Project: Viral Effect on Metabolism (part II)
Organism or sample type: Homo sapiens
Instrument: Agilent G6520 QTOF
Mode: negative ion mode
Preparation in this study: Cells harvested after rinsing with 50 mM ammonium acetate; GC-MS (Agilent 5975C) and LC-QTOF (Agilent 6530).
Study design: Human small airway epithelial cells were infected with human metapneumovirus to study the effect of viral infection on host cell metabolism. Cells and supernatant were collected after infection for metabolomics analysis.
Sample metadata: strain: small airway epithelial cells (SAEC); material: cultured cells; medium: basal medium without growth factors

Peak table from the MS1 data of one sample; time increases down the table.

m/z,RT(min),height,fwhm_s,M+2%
216.923,18.41,2.0e3,122,-
409.280,18.41,1.8e3,92,-
408.281,18.45,5.2e3,239,-
297.203,18.46,4.5e3,182,-
287.226,18.46,2.7e3,25,-
499.274,18.46,1.8e3,13,-
195.033,18.46,1.6e3,29,-
359.203,18.50,4.0e3,171,-
120.034,18.50,2.4e3,12,-
418.250,18.50,1.9e3,23,-
291.102,18.50,1.8e3,41,-
196.996,18.51,4.2e3,16,-
312.989,18.51,1.7e3,60,-
156.951,18.53,4.8e3,145,-
423.276,18.53,3.0e3,18,-
489.281,18.53,2.7e3,31,-
232.179,18.53,2.6e3,172,-
1040.039,18.55,3.3e3,238,-
275.106,18.55,2.2e3,23,-
263.037,18.55,1.9e3,9,-
755.457,18.55,1.8e3,116,-
178.985,18.55,1.7e3,40,-
120.037,18.56,3.3e3,39,-
475.294,18.56,1.9e3,14,-
188.977,18.56,1.8e3,14,-
477.327,18.56,1.8e3,17,-
424.977,18.58,2.8e3,10,-
221.031,18.58,2.4e3,31,-
257.926,18.58,1.7e3,16,-
336.898,18.60,3.0e3,108,-
198.960,18.60,1.8e3,10,-
241.219,18.60,1.6e3,13,-
254.908,18.61,1.9e3,16,-
417.266,18.61,1.6e3,12,-
347.213,18.63,1.9e3,23,-
254.959,18.63,1.7e3,52,-
325.024,18.65,1.8e3,19,-
271.029,18.66,3.6e3,120,-
301.237,18.66,2.8e3,148,-
485.963,18.66,2.5e3,10,-
167.027,18.66,2.1e3,9,-
525.976,18.66,1.6e3,10,-
469.986,18.68,4.0e3,10,-
176.931,18.70,3.5e3,172,-
346.057,18.70,3.5e3,11,-
503.998,18.70,2.5e3,10,-
463.021,18.70,2.4e3,10,-
253.073,18.71,4.0e3,243,-
440.039,18.71,2.7e3,10,-
423.280,18.71,2.1e3,6,-
225.079,18.71,1.7e3,8,-
211.065,18.71,1.6e3,47,-
292.893,18.73,2.2e3,77,-
315.216,18.75,1.9e3,16,-
344.278,18.75,1.6e3,102,-
416.292,18.80,5.2e3,4,-
607.416,18.80,4.5e3,4,-
210.927,18.80,4.3e3,5,-
301.254,18.80,2.7e3,4,-
254.974,18.80,1.8e3,4,-
583.382,18.80,1.7e3,4,-
297.220,18.81,4.1e3,4,-
132.945,18.81,3.7e3,5,-
232.192,18.81,2.7e3,4,-
365.247,18.81,2.5e3,4,-
364.259,18.81,2.3e3,4,-
375.202,18.81,2.2e3,4,-
216.935,18.81,1.9e3,4,-
205.066,18.81,1.9e3,4,-
171.113,18.81,1.8e3,5,-
94.988,18.81,1.7e3,5,-
325.043,18.81,1.7e3,4,-
447.299,18.83,4.8e3,4,-
253.086,18.83,3.9e3,4,-
248.988,18.83,3.8e3,4,-
306.095,18.83,3.7e3,4,-
209.082,18.83,3.4e3,5,-
188.952,18.83,3.0e3,4,-
336.917,18.83,2.9e3,4,-
450.337,18.83,2.7e3,4,-
291.231,18.83,2.4e3,4,-
131.003,18.83,2.3e3,5,-
235.058,18.83,2.1e3,4,-
181.003,18.83,2.0e3,5,-
137.946,18.83,1.7e3,5,-
157.133,18.85,2.4e3,5,-
423.283,18.88,2.3e3,8,-
475.300,18.90,2.5e3,248,-
515.285,18.90,1.8e3,5,-
489.285,18.91,2.6e3,9,-
474.281,18.91,2.0e3,70,-
171.104,18.91,2.0e3,234,-
404.233,18.91,1.6e3,231,-
253.218,18.91,1.6e3,51,-
359.202,18.93,3.8e3,186,-
450.314,18.93,2.7e3,209,-
499.276,18.93,2.2e3,8,-
624.405,18.93,1.9e3,32,-
263.039,18.95,2.3e3,65,-
583.347,18.96,1.9e3,52,-
215.038,18.96,1.7e3,72,-
269.045,18.96,1.7e3,64,-
122.969,18.98,5.2e3,155,-
463.292,18.98,3.1e3,27,-
255.026,18.98,2.8e3,176,-
132.999,18.98,2.5e3,34,-
375.181,18.98,2.2e3,25,-
192.071,18.98,2.0e3,68,-
220.067,18.98,1.9e3,72,-
291.101,18.98,1.6e3,26,-
321.203,18.98,1.6e3,73,-
297.203,19.00,4.5e3,189,-
227.203,19.01,2.1e3,381,-
188.977,19.01,1.7e3,19,-
608.384,19.03,1.8e3,268,-
485.263,19.03,1.7e3,36,-
515.285,19.03,1.7e3,21,-
391.250,19.05,2.3e3,80,-
487.280,19.05,2.1e3,45,-
315.217,19.05,1.9e3,13,-
499.283,19.05,1.8e3,6,-
477.328,19.05,1.8e3,27,-
448.269,19.06,2.5e3,271,-
291.215,19.06,2.4e3,151,-
176.982,19.08,3.2e3,164,-
419.268,19.08,1.8e3,14,-
188.941,19.10,3.3e3,31,-
301.236,19.10,3.1e3,193,-
275.107,19.10,2.4e3,111,-
138.941,19.11,4.9e3,473,-
449.291,19.11,4.9e3,226,-
417.269,19.13,1.9e3,38,-
211.065,19.13,1.7e3,47,-
365.230,19.15,2.5e3,130,-
234.926,19.15,1.9e3,37,-
347.212,19.15,1.9e3,117,-
517.283,19.15,1.7e3,31,-
61.990,19.16,1.7e3,27,-
267.147,19.20,1.6e3,98,-
225.077,19.21,1.8e3,54,-
380.001,19.23,2.8e3,9,-
330.993,19.23,1.8e3,20,-
364.027,19.25,3.9e3,9,-
369.000,19.25,3.2e3,11,-
216.053,19.25,2.6e3,11,-
167.026,19.25,2.2e3,166,-
418.250,19.25,2.0e3,83,-
254.021,19.25,1.7e3,12,-
304.172,19.26,2.1e3,44,-
172.063,19.26,2.0e3,12,-
241.013,19.30,2.0e3,15,-
198.960,19.31,2.1e3,27,-
376.946,19.33,3.2e3,10,-
325.024,19.33,1.9e3,21,-
408.282,19.35,5.2e3,217,-
287.224,19.35,2.6e3,42,-
330.990,19.38,1.7e3,6,-
249.029,19.40,3.5e3,21,-
755.457,19.41,1.7e3,190,-
94.982,19.43,2.1e3,62,-
315.218,19.43,1.8e3,59,-
624.409,19.43,1.8e3,11,-
419.272,19.45,1.9e3,160,-
477.330,19.45,1.8e3,19,-
254.960,19.46,2.1e3,44,-
489.283,19.48,2.6e3,35,-
271.080,19.48,2.6e3,15,-
195.035,19.48,1.9e3,52,-
463.998,19.50,3.7e3,11,-
476.336,19.51,4.6e3,180,-
178.984,19.51,1.8e3,102,-
609.358,19.53,1.8e3,57,-
808.117,19.58,3.0e3,10,-
403.558,19.60,2.9e3,11,-
511.288,19.60,1.8e3,35,-
460.307,19.60,1.7e3,53,-
414.254,19.61,1.8e3,149,-
287.222,19.63,2.3e3,16,-
205.055,19.63,2.1e3,194,-
364.239,19.65,2.8e3,174,-
423.277,19.65,2.1e3,56,-
499.274,19.66,1.9e3,37,-
271.083,19.68,2.4e3,18,-
249.027,19.70,3.5e3,81,-
485.264,19.70,1.7e3,19,-
254.960,19.71,2.7e3,25,-
402.011,19.73,3.1e3,9,-
375.180,19.73,2.1e3,99,-
519.933,19.73,1.8e3,9,-
120.035,19.76,2.7e3,64,-
254.909,19.80,2.7e3,25,-
132.996,19.85,2.2e3,11,-
520.916,19.86,2.7e3,10,-
526.920,19.86,2.6e3,8,-
233.926,19.86,2.5e3,67,-
526.924,19.88,2.3e3,8,-
198.957,19.88,2.3e3,31,-
542.899,19.88,1.7e3,8,-
371.539,19.90,2.5e3,10,-
234.926,19.90,2.2e3,26,-
225.079,19.90,1.7e3,24,-
744.083,19.91,2.0e3,11,-
489.279,19.93,2.0e3,15,-
171.139,19.96,2.7e3,366,-
150.943,19.96,2.1e3,13,-
392.904,19.96,1.9e3,28,-
408.012,20.00,1.9e3,31,-
134.048,20.01,3.8e3,27,-
760.195,20.01,2.9e3,25,27
346.057,20.03,4.8e3,27,-
565.926,20.05,5.1e3,28,15
587.959,20.05,2.4e3,11,-
263.476,20.06,4.0e3,22,-
325.025,20.06,2.1e3,41,-
338.994,20.08,4.0e3,8,-
448.002,20.08,3.4e3,30,-
516.974,20.08,2.0e3,19,-
776.174,20.08,2.0e3,24,-
544.944,20.10,2.0e3,28,-
550.948,20.10,1.9e3,31,-
217.004,20.11,1.9e3,53,-
158.927,20.15,2.6e3,37,-
311.469,20.15,1.9e3,24,-
150.944,20.15,1.9e3,32,-
235.045,20.16,2.3e3,86,-
120.036,20.18,2.7e3,28,-
195.034,20.18,2.0e3,31,-
335.900,20.20,1.7e3,8,-
474.281,20.21,1.8e3,11,-
263.037,20.23,2.0e3,35,-
325.030,20.26,2.0e3,8,-
221.030,20.28,3.0e3,115,-
306.078,20.31,3.8e3,295,-
356.994,20.35,1.9e3,90,-
234.924,20.36,2.6e3,32,-
195.035,20.38,1.9e3,19,-
230.996,20.38,1.6e3,12,-
225.080,20.40,1.7e3,9,-
325.025,20.43,2.0e3,14,-
286.100,20.46,1.8e3,9,-
241.218,20.46,1.7e3,290,-
489.284,20.50,2.1e3,68,-
198.958,20.51,2.2e3,19,-
330.998,20.51,2.1e3,35,-
225.077,20.53,1.8e3,35,-
499.273,20.53,1.7e3,17,-
418.253,20.58,1.8e3,64,-
199.171,20.58,1.7e3,86,-
234.923,20.60,2.4e3,12,-
463.292,20.60,2.4e3,55,-
287.222,20.60,2.4e3,156,-
120.033,20.60,2.1e3,5,-
274.884,20.61,1.8e3,45,-
325.027,20.63,1.9e3,16,-
461.291,20.68,2.4e3,148,-
499.277,20.68,1.7e3,20,-
391.247,20.70,1.9e3,67,-
196.932,20.70,1.8e3,9,-
130.994,20.75,2.3e3,7,-
254.024,20.78,1.8e3,137,-
195.940,20.80,1.9e3,55,-
215.037,20.80,1.7e3,108,-
198.957,20.83,2.4e3,17,-
391.252,20.83,1.9e3,11,-
271.079,20.85,2.1e3,8,-
609.358,20.86,1.7e3,71,-
423.278,20.88,2.2e3,112,-
330.998,20.88,2.0e3,26,-
232.179,20.93,2.8e3,197,-
195.938,20.95,1.8e3,5,-
442.017,21.06,4.3e3,14,-
287.049,21.06,1.8e3,22,-
559.937,21.08,2.6e3,15,-
286.101,21.08,1.8e3,34,-
499.278,21.08,1.7e3,34,-
565.943,21.10,2.7e3,13,-
463.994,21.10,2.5e3,13,-
214.911,21.11,1.8e3,8,-
225.078,21.13,1.9e3,18,-
380.897,21.13,1.8e3,38,-
249.031,21.18,3.2e3,36,-
307.018,21.30,1.7e3,86,-
270.933,21.31,1.8e3,13,-
214.915,21.33,2.1e3,46,-
375.181,21.35,1.8e3,62,-
474.280,21.40,1.8e3,20,-
325.026,21.43,2.0e3,26,-
168.965,21.45,2.1e3,132,-
269.045,21.45,1.7e3,66,-
211.064,21.45,1.7e3,49,-
249.030,21.48,3.1e3,31,-
196.923,21.48,1.7e3,8,-
272.883,21.48,1.7e3,99,-
391.250,21.55,2.0e3,70,-
286.049,21.61,2.3e3,171,-
475.297,21.61,1.8e3,17,-
325.027,21.63,1.9e3,20,-
339.030,21.63,1.6e3,87,-
314.877,21.70,1.8e3,22,-
204.915,21.73,1.7e3,70,-
130.996,21.75,2.6e3,265,-
365.231,21.75,1.8e3,41,-
314.882,21.78,2.0e3,22,-
286.052,21.83,2.3e3,10,-
216.922,21.85,2.8e3,376,-
463.289,21.86,2.4e3,26,-
263.040,21.88,2.2e3,23,-
254.023,21.91,2.0e3,48,-
225.078,22.00,1.8e3,16,-
205.056,22.01,2.1e3,159,-
286.913,22.05,2.6e3,70,-
249.030,22.08,3.1e3,15,-
294.894,22.08,2.1e3,61,-
352.856,22.13,2.3e3,57,-
264.953,22.20,4.9e3,9,-
215.037,22.20,1.7e3,67,-
134.974,22.21,4.0e3,470,-
196.905,22.21,2.2e3,23,-
434.971,22.21,2.0e3,52,-
307.018,22.21,1.6e3,18,-
286.918,22.28,3.1e3,13,-
473.279,22.36,3.1e3,35,-
132.999,22.38,2.6e3,395,-
198.912,22.38,2.3e3,155,-
398.862,22.38,2.0e3,9,-
314.877,22.40,2.4e3,47,-
195.939,22.43,2.4e3,247,-
288.913,22.46,2.0e3,6,-
263.040,22.51,2.0e3,36,-
371.002,22.51,1.6e3,32,-
196.935,22.56,1.9e3,17,-
448.987,22.58,1.8e3,28,-
270.882,22.60,3.1e3,381,-
272.883,22.60,1.8e3,44,-
225.078,22.61,1.9e3,24,-
332.882,22.63,1.7e3,80,-
120.036,22.65,3.1e3,160,-
371.000,22.65,1.8e3,11,-
374.856,22.68,1.7e3,74,-
176.983,22.70,2.4e3,8,-
98.954,22.71,3.2e3,473,-
178.985,22.71,2.0e3,129,-
287.046,22.71,1.7e3,34,-
473.279,22.78,2.7e3,9,-
254.958,22.81,3.2e3,366,-
188.939,22.81,1.7e3,9,-
198.957,22.83,2.8e3,245,-
209.069,22.93,3.8e3,12,-
263.040,22.93,2.1e3,13,-
325.028,22.93,2.1e3,81,-
221.030,22.96,4.3e3,344,-
196.906,22.98,2.6e3,22,-
188.941,23.00,1.8e3,33,-
332.882,23.05,1.8e3,29,-
379.908,23.15,1.6e3,106,-
270.934,23.16,2.1e3,70,-
176.980,23.20,3.1e3,29,-
287.048,23.23,2.1e3,15,-
391.247,23.23,1.6e3,59,-
517.851,23.23,1.6e3,45,-
408.280,23.25,2.4e3,10,-
215.039,23.30,1.6e3,10,-
461.292,23.31,2.1e3,50,-
358.881,23.33,4.5e3,342,-
325.030,23.35,2.2e3,13,-
120.034,23.36,2.4e3,36,-
276.932,23.38,1.7e3,37,-
441.873,23.40,2.2e3,251,-
307.019,23.40,1.9e3,66,-
371.001,23.40,1.9e3,26,-
249.031,23.43,3.7e3,62,-
314.878,23.43,3.0e3,26,-
225.076,23.43,2.0e3,40,-
263.040,23.46,2.1e3,52,-
339.030,23.46,1.8e3,101,-
297.029,23.48,2.4e3,156,-
261.059,23.48,1.7e3,200,-
180.995,23.50,2.2e3,238,-
357.997,23.51,1.9e3,197,-
176.980,23.53,2.8e3,128,-
448.987,23.53,2.6e3,242,-
254.907,23.55,5.0e3,374,-
195.035,23.58,3.0e3,185,-
287.046,23.60,1.7e3,47,-
257.046,23.61,1.6e3,55,-
225.079,23.63,1.9e3,11,-
287.222,23.65,1.6e3,74,-
288.913,23.66,2.0e3,6,-
307.020,23.66,1.9e3,32,-
475.306,23.70,1.6e3,7,-
208.936,23.71,4.9e3,290,-
355.999,23.71,1.7e3,112,-
379.909,23.76,1.7e3,113,-
215.037,23.78,1.8e3,53,-
439.876,23.81,2.5e3,244,-
380.903,23.83,3.6e3,282,-
423.276,23.83,1.7e3,153,-
374.852,23.83,1.6e3,21,-
276.885,23.85,1.9e3,94,-
354.859,23.88,1.8e3,144,-
